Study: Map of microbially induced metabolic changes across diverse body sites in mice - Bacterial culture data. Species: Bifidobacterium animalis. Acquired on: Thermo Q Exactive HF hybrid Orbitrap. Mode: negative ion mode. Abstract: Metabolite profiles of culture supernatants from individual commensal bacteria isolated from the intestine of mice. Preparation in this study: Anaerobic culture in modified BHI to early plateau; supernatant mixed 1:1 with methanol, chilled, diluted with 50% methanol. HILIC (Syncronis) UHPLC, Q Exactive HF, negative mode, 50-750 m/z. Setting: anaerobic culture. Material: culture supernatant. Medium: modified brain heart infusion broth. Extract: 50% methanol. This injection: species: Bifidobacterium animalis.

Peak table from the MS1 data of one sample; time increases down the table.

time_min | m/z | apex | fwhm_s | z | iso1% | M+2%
7.91 | 401.128 | 4.2e4 | 17 | - | - | -
7.91 | 315.166 | 1.5e4 | 4 | - | - | -
7.91 | 329.181 | 1.1e4 | 4 | - | - | -
7.91 | 387.223 | 1.0e4 | 5 | - | - | -
7.91 | 349.098 | 1.0e4 | 3 | - | - | -
7.93 | 226.801 | 2.9e4 | 11 | - | - | -
7.93 | 316.113 | 2.5e4 | 4 | - | - | -
7.93 | 356.181 | 2.0e4 | 6 | - | - | -
7.93 | 486.255 | 1.8e4 | 4 | - | - | -
7.93 | 292.129 | 1.7e4 | 5 | - | - | -
7.93 | 317.077 | 1.5e4 | 3 | - | - | -
7.93 | 327.129 | 1.2e4 | 4 | - | - | -
7.93 | 439.218 | 1.1e4 | 8 | - | - | -
7.94 | 324.080 | 3.3e4 | 5 | 1 | 11 | -
7.94 | 121.913 | 2.3e4 | 14 | - | - | -
7.94 | 408.176 | 1.6e4 | 4 | - | - | -
7.94 | 273.087 | 1.3e4 | 5 | - | - | -
7.94 | 228.798 | 1.1e4 | 14 | - | - | -
7.95 | 224.802 | 9.5e4 | 11 | - | - | -
7.95 | 134.864 | 7.7e4 | 11 | - | - | -
7.95 | 512.270 | 7.3e4 | 5 | 1 | 28 | -
7.95 | 468.280 | 4.1e4 | 8 | 1 | 24 | -
7.95 | 343.197 | 3.0e4 | 3 | - | - | -
7.95 | 644.339 | 1.9e4 | 5 | 1 | 32 | -
7.95 | 226.799 | 1.9e4 | 13 | - | - | -
7.95 | 98.906 | 1.5e4 | 14 | - | - | -
7.95 | 421.207 | 1.2e4 | 3 | - | - | -
7.95 | 444.244 | 1.2e4 | 4 | - | - | -
7.96 | 134.865 | 5.3e4 | 9 | - | - | -
7.96 | 270.145 | 5.3e4 | 4 | 1 | 12 | -
7.96 | 136.862 | 3.3e4 | 10 | - | - | -
7.96 | 346.142 | 2.3e4 | 4 | - | - | -
7.96 | 326.132 | 1.4e4 | 4 | - | - | -
7.96 | 370.158 | 1.2e4 | 4 | - | - | -
7.98 | 400.218 | 7.4e4 | 3 | - | - | -
7.98 | 687.417 | 6.6e4 | 8 | 1 | 37 | 7
7.98 | 206.102 | 4.8e4 | 5 | 1 | 8 | -
7.98 | 260.103 | 3.1e4 | 3 | - | - | -
7.98 | 320.127 | 2.4e4 | 3 | - | - | -
7.98 | 319.090 | 2.3e4 | 4 | - | - | -
7.98 | 576.232 | 1.5e4 | 5 | - | - | -
7.98 | 146.082 | 1.1e4 | 7 | - | - | -
7.99 | 242.077 | 7.3e4 | 5 | 1 | 10 | -
7.99 | 626.313 | 5.7e4 | 3 | - | - | -
7.99 | 314.171 | 4.8e4 | 3 | 1 | 15 | -
7.99 | 378.176 | 3.7e4 | 3 | - | - | -
7.99 | 129.103 | 2.1e4 | 2 | - | - | -
7.99 | 212.114 | 2.0e4 | 3 | - | - | -
7.99 | 313.100 | 1.4e4 | 5 | - | - | -
7.99 | 313.114 | 1.3e4 | 4 | - | - | -
7.99 | 303.166 | 1.2e4 | 6 | - | - | -
7.99 | 349.171 | 1.2e4 | 5 | - | - | -
8.00 | 344.181 | 4.1e4 | 6 | - | - | -
8.00 | 98.972 | 3.2e4 | 44 | - | - | -
8.00 | 314.132 | 2.7e4 | 4 | - | - | -
8.00 | 400.168 | 2.2e4 | 3 | - | - | -
8.00 | 322.139 | 1.7e4 | 8 | - | - | -
8.00 | 408.080 | 1.6e4 | 19 | - | - | -
8.02 | 284.160 | 3.1e4 | 4 | 1 | 12 | -
8.02 | 672.234 | 1.9e4 | 3 | - | - | -
8.02 | 349.098 | 1.2e4 | 5 | - | - | -
8.02 | 364.150 | 1.0e4 | 4 | - | - | -
8.02 | 279.145 | 1.0e4 | 3 | - | - | -
8.03 | 230.113 | 9.0e4 | 4 | - | - | -
8.03 | 602.281 | 7.1e4 | 10 | 1 | 32 | -
8.03 | 358.158 | 4.6e4 | 4 | 1 | 13 | -
8.03 | 230.063 | 3.8e4 | 4 | - | - | -
8.03 | 254.025 | 2.5e4 | 4 | - | - | -
8.03 | 386.119 | 2.1e4 | 3 | - | - | -
8.03 | 158.043 | 1.5e4 | 4 | - | - | -
8.03 | 202.011 | 1.5e4 | 4 | - | - | -
8.03 | 218.115 | 1.5e4 | 5 | - | - | -
8.03 | 515.207 | 1.4e4 | 3 | - | - | -
8.03 | 352.147 | 1.2e4 | 3 | - | - | -
8.03 | 142.981 | 1.2e4 | 22 | - | - | -
8.03 | 617.295 | 1.1e4 | 3 | - | - | -
8.03 | 256.140 | 1.1e4 | 4 | - | - | -
8.03 | 225.048 | 1.1e4 | 4 | - | - | -
8.03 | 363.176 | 1.0e4 | 5 | - | - | -
8.04 | 341.107 | 9.3e4 | 4 | 1 | 12 | -
8.04 | 223.083 | 8.5e4 | 4 | 1 | 8 | -
8.04 | 343.197 | 7.2e4 | 3 | - | - | -
8.04 | 377.084 | 7.1e4 | 4 | 1 | 11 | 30
8.04 | 559.233 | 6.8e4 | 4 | 1 | 25 | -
8.04 | 431.138 | 6.5e4 | 4 | 1 | 21 | -
8.04 | 385.207 | 5.8e4 | 5 | 1 | 27 | -
8.04 | 630.296 | 5.4e4 | 2 | - | - | -
8.04 | 430.154 | 5.1e4 | 3 | - | - | -
8.04 | 290.113 | 4.1e4 | 3 | - | - | -
8.04 | 357.213 | 3.8e4 | 4 | 1 | 17 | -
8.04 | 315.166 | 3.3e4 | 4 | - | - | -
8.04 | 523.087 | 3.2e4 | 3 | - | - | -
8.04 | 471.073 | 2.6e4 | 4 | - | - | -
8.04 | 400.090 | 2.6e4 | 4 | - | - | -
8.04 | 341.181 | 2.3e4 | 13 | - | - | -
8.04 | 229.079 | 1.9e4 | 3 | - | - | -
8.04 | 413.239 | 1.9e4 | 10 | 1 | 19 | -
8.04 | 528.152 | 1.6e4 | 3 | - | - | -
8.04 | 404.103 | 1.2e4 | 4 | - | - | -
8.04 | 342.140 | 1.1e4 | 3 | - | - | -
8.04 | 356.142 | 1.1e4 | 4 | - | - | -
8.04 | 522.291 | 1.1e4 | 5 | - | - | -
8.05 | 302.171 | 8.4e4 | 3 | - | - | -
8.05 | 327.116 | 7.5e4 | 5 | - | - | -
8.05 | 397.218 | 5.6e4 | 3 | - | - | -
8.05 | 271.090 | 4.9e4 | 3 | - | - | -
8.05 | 718.373 | 3.9e4 | 3 | 1 | 31 | -
8.05 | 545.217 | 3.4e4 | 2 | - | - | -
8.05 | 193.072 | 3.1e4 | 4 | - | - | -
8.05 | 156.027 | 2.5e4 | 4 | - | - | -
8.05 | 290.087 | 2.3e4 | 10 | - | - | -
8.05 | 469.019 | 1.6e4 | 4 | - | - | -
8.05 | 260.126 | 1.3e4 | 4 | - | - | -
8.05 | 401.202 | 1.2e4 | 7 | - | - | -
8.05 | 476.150 | 1.1e4 | 4 | - | - | -
8.06 | 265.093 | 1.8e4 | 3 | - | - | -
8.08 | 262.085 | 9.6e4 | 2 | - | - | -
8.08 | 292.129 | 9.5e4 | 3 | 1 | 15 | -
8.08 | 472.239 | 6.7e4 | 3 | - | - | -
8.08 | 278.113 | 4.2e4 | 4 | - | - | -
8.08 | 227.103 | 3.9e4 | 4 | - | - | -
8.08 | 548.245 | 3.8e4 | 3 | - | - | -
8.08 | 544.242 | 3.2e4 | 4 | - | - | -
8.08 | 350.134 | 1.6e4 | 4 | - | - | -
8.09 | 250.093 | 8.4e4 | 5 | 1 | 11 | -
8.09 | 440.249 | 8.1e4 | 4 | 1 | 21 | -
8.09 | 360.176 | 3.3e4 | 4 | - | - | -
8.09 | 303.062 | 2.1e4 | 3 | - | - | -
8.09 | 484.275 | 1.8e4 | 10 | - | - | -
8.09 | 427.218 | 1.5e4 | 4 | - | - | -
8.09 | 208.082 | 1.4e4 | 5 | - | - | -
8.09 | 672.334 | 1.4e4 | 13 | - | - | -
8.09 | 445.228 | 1.0e4 | 15 | - | - | -
8.10 | 331.106 | 8.4e4 | 13 | - | - | -
8.10 | 267.095 | 8.0e4 | 3 | 1 | 13 | -
8.10 | 439.218 | 3.4e4 | 4 | - | - | -
8.10 | 454.265 | 2.8e4 | 4 | - | - | -
8.10 | 386.153 | 2.4e4 | 3 | - | - | -
8.10 | 253.079 | 1.9e4 | 3 | - | - | -
8.10 | 417.234 | 1.4e4 | 5 | - | - | -
8.10 | 286.077 | 1.3e4 | 23 | - | - | -
8.10 | 327.166 | 1.2e4 | 4 | - | - | -
8.10 | 335.082 | 1.1e4 | 3 | - | - | -
8.10 | 283.069 | 1.0e4 | 3 | - | - | -
8.11 | 241.079 | 6.7e4 | 3 | - | - | -
8.11 | 447.190 | 5.8e4 | 3 | 1 | 19 | -
8.11 | 349.160 | 2.3e4 | 10 | 1 | 14 | -
8.11 | 473.223 | 2.3e4 | 5 | 1 | 23 | -
8.11 | 320.127 | 1.7e4 | 3 | - | - | -
8.11 | 302.134 | 1.6e4 | 3 | - | - | -
8.11 | 356.142 | 1.4e4 | 5 | - | - | -
8.11 | 688.326 | 1.2e4 | 3 | - | - | -
8.11 | 459.244 | 1.1e4 | 7 | - | - | -
8.13 | 583.307 | 9.6e4 | 3 | 1 | 27 | -
8.13 | 574.253 | 1.2e4 | 4 | - | - | -
8.13 | 245.125 | 1.1e4 | 4 | - | - | -
8.14 | 293.113 | 5.9e4 | 3 | - | - | -
8.14 | 277.085 | 5.1e4 | 3 | - | - | -
8.14 | 174.076 | 4.7e4 | 3 | - | - | -
8.14 | 198.049 | 4.7e4 | 3 | - | - | -
8.14 | 435.198 | 4.0e4 | 3 | - | - | -
8.14 | 360.187 | 3.6e4 | 3 | - | - | -
8.14 | 364.161 | 1.4e4 | 5 | - | - | -
8.15 | 326.132 | 7.6e4 | 5 | 1 | 14 | -
8.15 | 279.097 | 4.1e4 | 3 | - | - | -
8.15 | 505.195 | 3.8e4 | 3 | - | - | -
8.15 | 146.923 | 3.6e4 | 68 | - | - | -
8.15 | 386.203 | 2.3e4 | 3 | - | - | -
8.15 | 242.125 | 2.2e4 | 3 | - | - | -
8.15 | 275.069 | 1.9e4 | 3 | - | - | -
8.15 | 199.037 | 1.7e4 | 3 | - | - | -
8.15 | 191.049 | 1.5e4 | 3 | - | - | -
8.15 | 259.142 | 1.3e4 | 4 | - | - | -
8.15 | 526.213 | 1.1e4 | 3 | - | - | -
8.16 | 187.108 | 8.6e4 | 5 | - | - | -
8.16 | 346.160 | 7.8e4 | 4 | - | - | -
8.16 | 640.329 | 6.8e4 | 4 | 1 | 30 | -
8.16 | 309.108 | 3.8e4 | 3 | - | - | -
8.16 | 373.171 | 3.5e4 | 3 | - | - | -
8.16 | 306.111 | 1.6e4 | 4 | - | - | -
8.16 | 383.203 | 1.4e4 | 2 | - | - | -
8.16 | 342.127 | 1.2e4 | 4 | - | - | -
8.16 | 431.213 | 1.1e4 | 5 | - | - | -
8.16 | 352.149 | 1.0e4 | 5 | - | - | -
8.18 | 329.182 | 8.5e4 | 3 | 1 | 15 | -
8.18 | 216.048 | 7.0e4 | 3 | - | - | -
8.18 | 267.097 | 6.2e4 | 4 | - | - | -
8.18 | 360.176 | 4.7e4 | 3 | 1 | 16 | -
8.18 | 348.122 | 2.7e4 | 4 | - | - | -
8.18 | 421.181 | 2.1e4 | 5 | - | - | -
8.18 | 240.009 | 1.9e4 | 3 | - | - | -
8.18 | 385.135 | 1.2e4 | 3 | - | - | -
8.18 | 300.191 | 1.2e4 | 4 | - | - | -
8.18 | 338.134 | 1.0e4 | 8 | - | - | -
8.19 | 388.171 | 5.9e4 | 3 | - | - | -
8.19 | 258.069 | 5.5e4 | 3 | - | - | -
8.19 | 187.072 | 3.5e4 | 4 | - | - | -
8.19 | 136.862 | 3.1e4 | 5 | - | - | -
8.19 | 144.027 | 2.6e4 | 3 | - | - | -
8.19 | 72.009 | 1.8e4 | 3 | - | - | -
8.19 | 84.009 | 1.8e4 | 22 | - | - | -
8.19 | 187.996 | 1.4e4 | 3 | - | - | -
8.19 | 189.012 | 1.1e4 | 3 | - | - | -
8.19 | 349.150 | 1.0e4 | 3 | - | - | -
8.20 | 113.035 | 1.0e5 | 4 | - | - | -
8.20 | 180.899 | 1.0e5 | 4 | - | - | -
8.20 | 172.867 | 9.9e4 | 4 | - | - | -
8.20 | 342.165 | 9.5e4 | 3 | 1 | 16 | -
8.20 | 164.835 | 9.4e4 | 4 | - | - | -
8.20 | 128.878 | 9.3e4 | 5 | - | - | -
8.20 | 102.948 | 8.6e4 | 4 | - | - | -
8.20 | 134.864 | 7.8e4 | 3 | - | - | -
8.20 | 136.909 | 6.9e4 | 4 | - | - | -
8.20 | 114.019 | 6.0e4 | 3 | - | - | -
8.20 | 134.865 | 5.5e4 | 3 | - | - | -
8.20 | 258.915 | 4.6e4 | 4 | - | - | -
8.20 | 181.071 | 3.3e4 | 4 | - | - | -
8.20 | 188.932 | 3.3e4 | 4 | - | - | -
8.20 | 182.896 | 3.1e4 | 4 | - | - | -
8.20 | 336.857 | 3.0e4 | 8 | - | - | -
8.20 | 299.918 | 2.8e4 | 5 | - | - | -
8.20 | 144.943 | 2.3e4 | 4 | - | - | -
8.20 | 277.121 | 2.2e4 | 5 | - | - | -
8.20 | 362.874 | 2.1e4 | 4 | - | - | -
8.20 | 359.192 | 2.0e4 | 5 | - | - | -
8.20 | 189.931 | 1.9e4 | 30 | - | - | -
8.20 | 326.902 | 1.9e4 | 5 | - | - | -
8.20 | 138.906 | 1.7e4 | 4 | - | - | -
8.20 | 229.936 | 1.6e4 | 5 | - | - | -
8.20 | 145.941 | 1.6e4 | 11 | - | - | -
8.20 | 92.920 | 1.5e4 | 5 | - | - | -
8.20 | 158.846 | 1.4e4 | 10 | - | - | -
8.20 | 255.134 | 1.3e4 | 179 | - | - | -
8.20 | 470.260 | 1.2e4 | 5 | - | - | -
8.20 | 349.865 | 1.2e4 | 5 | - | - | -
8.20 | 174.864 | 1.2e4 | 5 | - | - | -
8.20 | 191.928 | 1.1e4 | 8 | - | - | -
8.21 | 256.129 | 7.7e4 | 3 | - | - | -
8.21 | 355.197 | 7.3e4 | 3 | 1 | 14 | -
8.21 | 560.237 | 5.2e4 | 3 | - | - | -
8.21 | 145.061 | 5.1e4 | 5 | - | - | -
8.21 | 575.336 | 4.1e4 | 4 | - | - | -
8.21 | 375.187 | 2.7e4 | 5 | 1 | 19 | -
8.21 | 273.108 | 1.3e4 | 3 | - | - | -
8.21 | 343.124 | 1.2e4 | 3 | - | - | -
8.21 | 372.137 | 1.1e4 | 3 | - | - | -
8.21 | 347.164 | 1.1e4 | 9 | - | - | -
8.23 | 271.090 | 9.3e4 | 3 | - | - | -
8.23 | 374.155 | 7.2e4 | 4 | 1 | 16 | -
8.23 | 412.218 | 4.8e4 | 5 | 1 | 15 | -
8.23 | 594.250 | 3.8e4 | 3 | 1 | 35 | -
8.23 | 379.170 | 2.7e4 | 5 | 1 | 17 | -
8.23 | 262.085 | 2.2e4 | 2 | - | - | -
8.23 | 182.056 | 1.8e4 | 3 | - | - | -
8.23 | 704.305 | 1.5e4 | 4 | 1 | 37 | -
8.23 | 366.129 | 1.5e4 | 6 | - | - | -
8.23 | 389.202 | 1.3e4 | 5 | - | - | -
8.23 | 337.150 | 1.2e4 | 4 | - | - | -
8.23 | 494.221 | 1.2e4 | 4 | - | - | -
8.23 | 543.276 | 1.1e4 | 5 | - | - | -
8.24 | 387.113 | 6.1e4 | 3 | - | - | -
8.24 | 576.268 | 2.1e4 | 3 | - | - | -
8.24 | 435.186 | 1.9e4 | 5 | 1 | 22 | -
8.24 | 113.008 | 1.4e4 | 14 | - | - | -
8.24 | 486.255 | 1.3e4 | 4 | - | - | -
8.25 | 302.134 | 8.3e4 | 5 | 1 | 12 | -
8.25 | 318.165 | 7.3e4 | 3 | - | - | -
8.25 | 388.171 | 4.2e4 | 3 | - | - | -
8.25 | 294.108 | 2.4e4 | 2 | - | - | -
8.25 | 498.255 | 1.9e4 | 3 | - | - | -
8.25 | 502.773 | 1.7e4 | 3 | 2 | 70 | -
8.25 | 372.187 | 1.5e4 | 4 | - | - | -
8.25 | 677.237 | 1.4e4 | 3 | - | - | -
8.25 | 642.321 | 1.4e4 | 4 | - | - | -
8.25 | 419.213 | 1.1e4 | 5 | - | - | -
8.25 | 456.208 | 1.1e4 | 3 | - | - | -
8.26 | 346.160 | 8.5e4 | 8 | - | - | -
8.26 | 277.085 | 2.6e4 | 3 | - | - | -
8.26 | 477.281 | 2.1e4 | 4 | - | - | -
8.26 | 740.321 | 1.4e4 | 5 | 1 | 44 | -
8.26 | 413.202 | 1.0e4 | 4 | - | - | -
8.28 | 332.145 | 6.7e4 | 6 | 1 | 13 | -
8.28 | 323.027 | 6.5e4 | 5 | 1 | 8 | -
8.28 | 331.161 | 4.6e4 | 6 | 1 | 12 | -
8.28 | 171.077 | 2.6e4 | 3 | - | - | -
8.28 | 300.119 | 1.9e4 | 4 | - | - | -
8.28 | 312.116 | 1.7e4 | 4 | - | - | -
8.28 | 420.197 | 1.4e4 | 5 | - | - | -
8.28 | 167.996 | 1.3e4 | 3 | - | - | -
8.28 | 358.172 | 1.2e4 | 6 | - | - | -
8.28 | 510.216 | 1.0e4 | 5 | - | - | -
8.29 | 569.292 | 4.2e4 | 3 | - | - | -
8.29 | 484.239 | 3.0e4 | 6 | 1 | 23 | -
8.29 | 511.265 | 1.3e4 | 3 | - | - | -
8.29 | 663.299 | 1.3e4 | 6 | - | - | -
8.29 | 224.076 | 1.2e4 | 6 | - | - | -
8.30 | 257.074 | 5.2e4 | 3 | - | - | -
8.30 | 263.069 | 2.7e4 | 4 | - | - | -
8.30 | 406.181 | 2.2e4 | 4 | - | - | -
8.30 | 573.265 | 1.4e4 | 7 | - | - | -
8.30 | 399.271 | 1.2e4 | 4 | - | - | -
8.32 | 301.150 | 6.6e4 | 4 | - | - | -
8.32 | 514.249 | 3.8e4 | 3 | 1 | 24 | -
8.32 | 380.229 | 3.2e4 | 6 | 1 | 17 | -
8.32 | 216.098 | 2.7e4 | 2 | - | - | -
8.32 | 309.108 | 2.4e4 | 2 | - | - | -
8.32 | 317.019 | 1.7e4 | 4 | - | - | -
8.32 | 645.307 | 1.1e4 | 5 | - | - | -
8.32 | 417.197 | 1.0e4 | 13 | - | - | -
8.33 | 374.155 | 1.0e5 | 4 | 1 | 14 | -
8.33 | 290.134 | 9.1e4 | 3 | - | - | -
8.33 | 187.941 | 5.2e4 | 4 | - | - | -
8.33 | 245.042 | 4.9e4 | 3 | - | - | -
8.33 | 373.171 | 4.8e4 | 5 | 1 | 14 | -
8.33 | 88.040 | 3.7e4 | 3 | - | - | -
8.33 | 236.014 | 3.5e4 | 3 | - | - | -
8.33 | 188.103 | 3.0e4 | 2 | - | - | -
8.33 | 232.931 | 2.7e4 | 4 | - | - | -
8.33 | 371.192 | 2.1e4 | 4 | - | - | -
8.33 | 147.042 | 2.0e4 | 3 | - | - | -
8.33 | 390.868 | 1.9e4 | 4 | - | - | -
8.33 | 405.197 | 1.9e4 | 4 | - | - | -
8.33 | 165.018 | 1.6e4 | 3 | - | - | -
8.33 | 299.135 | 1.6e4 | 2 | - | - | -
8.33 | 101.072 | 1.5e4 | 4 | - | - | -
8.33 | 296.064 | 1.5e4 | 17 | - | - | -
8.33 | 340.197 | 1.5e4 | 5 | - | - | -
8.33 | 361.171 | 1.5e4 | 4 | - | - | -
8.33 | 445.192 | 1.4e4 | 7 | - | - | -
8.33 | 500.234 | 1.4e4 | 4 | - | - | -
8.33 | 259.129 | 1.3e4 | 4 | - | - | -
8.34 | 475.202 | 1.0e5 | 3 | - | - | -
8.34 | 685.315 | 7.7e4 | 3 | 2 | 81 | -
8.34 | 301.129 | 5.6e4 | 2 | - | - | -
8.34 | 543.276 | 5.4e4 | 3 | - | - | -
8.34 | 202.082 | 5.0e4 | 2 | - | - | -
8.34 | 463.148 | 4.8e4 | 2 | - | - | -
8.34 | 360.140 | 4.6e4 | 3 | 1 | 15 | -
8.34 | 244.986 | 4.0e4 | 3 | - | - | -
8.34 | 716.344 | 3.2e4 | 3 | - | - | -
8.34 | 502.213 | 3.0e4 | 4 | - | - | -
8.34 | 489.200 | 2.8e4 | 3 | - | - | -
8.34 | 501.229 | 2.3e4 | 5 | - | - | -
8.34 | 295.092 | 1.6e4 | 3 | - | - | -
8.34 | 405.249 | 1.4e4 | 3 | - | - | -
8.34 | 365.155 | 1.2e4 | 4 | - | - | -
8.34 | 458.224 | 1.1e4 | 4 | - | - | -
8.34 | 447.208 | 1.1e4 | 4 | - | - | -
8.35 | 213.048 | 5.0e4 | 4 | - | - | -
8.35 | 428.213 | 4.2e4 | 4 | 1 | 16 | -
8.35 | 431.176 | 3.2e4 | 3 | - | - | -
8.35 | 287.135 | 3.0e4 | 3 | - | - | -
8.35 | 229.082 | 1.8e4 | 3 | - | - | -
8.35 | 157.967 | 1.4e4 | 23 | - | - | -
8.35 | 336.130 | 1.2e4 | 4 | - | - | -
8.35 | 272.124 | 1.1e4 | 4 | - | - | -
8.36 | 201.087 | 9.3e4 | 3 | - | - | -
8.36 | 546.732 | 8.6e4 | 2 | - | - | -
8.36 | 371.265 | 6.2e4 | 6 | 1 | 16 | -
8.36 | 604.245 | 4.5e4 | 3 | 1 | 30 | -
8.36 | 100.926 | 3.9e4 | 5 | - | - | -
8.36 | 560.255 | 3.6e4 | 6 | - | - | -
8.36 | 157.011 | 2.5e4 | 6 | - | - | -
8.36 | 457.192 | 1.4e4 | 4 | - | - | -
8.36 | 444.208 | 1.3e4 | 5 | - | - | -
8.36 | 413.163 | 1.1e4 | 9 | - | - | -
8.38 | 174.088 | 7.6e4 | 3 | - | - | -
8.38 | 192.928 | 4.6e4 | 234 | - | - | -
8.38 | 613.263 | 4.5e4 | 3 | - | - | -
8.38 | 131.082 | 4.0e4 | 2 | - | - | -
8.38 | 628.307 | 3.1e4 | 5 | 1 | 37 | -
8.38 | 573.250 | 3.0e4 | 3 | - | - | -
8.38 | 572.266 | 1.9e4 | 2 | - | - | -
8.38 | 252.145 | 1.7e4 | 2 | - | - | -
8.38 | 355.172 | 1.6e4 | 2 | - | - | -
8.38 | 100.914 | 1.5e4 | 6 | - | - | -
8.38 | 112.963 | 1.5e4 | 22 | - | - | -
8.38 | 239.064 | 1.4e4 | 2 | - | - | -
8.39 | 131.046 | 1.0e5 | 3 | - | - | -
8.39 | 243.059 | 7.8e4 | 4 | - | - | -
8.39 | 618.260 | 3.6e4 | 3 | - | - | -
8.39 | 385.255 | 3.0e4 | 3 | - | - | -
8.39 | 134.865 | 1.3e4 | 11 | - | - | -
8.39 | 302.134 | 1.1e4 | 5 | - | - | -
8.39 | 463.265 | 1.1e4 | 3 | - | - | -
8.40 | 232.093 | 6.4e4 | 3 | - | - | -
8.40 | 566.748 | 4.0e4 | 4 | 2 | 50 | -
8.40 | 335.132 | 2.4e4 | 4 | - | - | -
8.40 | 367.070 | 2.3e4 | 4 | - | - | -
8.40 | 288.119 | 2.2e4 | 5 | - | - | -
8.40 | 290.134 | 2.2e4 | 3 | - | - | -
8.41 | 586.282 | 5.8e4 | 3 | - | - | -
8.41 | 461.187 | 5.4e4 | 4 | 1 | 15 | -
8.41 | 660.308 | 4.3e4 | 4 | 1 | 35 | -
8.41 | 327.166 | 3.4e4 | 2 | - | - | -
8.41 | 346.054 | 3.1e4 | 4 | - | - | -
8.41 | 318.129 | 2.4e4 | 5 | - | - | -
8.41 | 456.208 | 2.2e4 | 4 | - | - | -
8.41 | 273.069 | 2.1e4 | 2 | - | - | -
8.41 | 429.197 | 1.3e4 | 5 | - | - | -
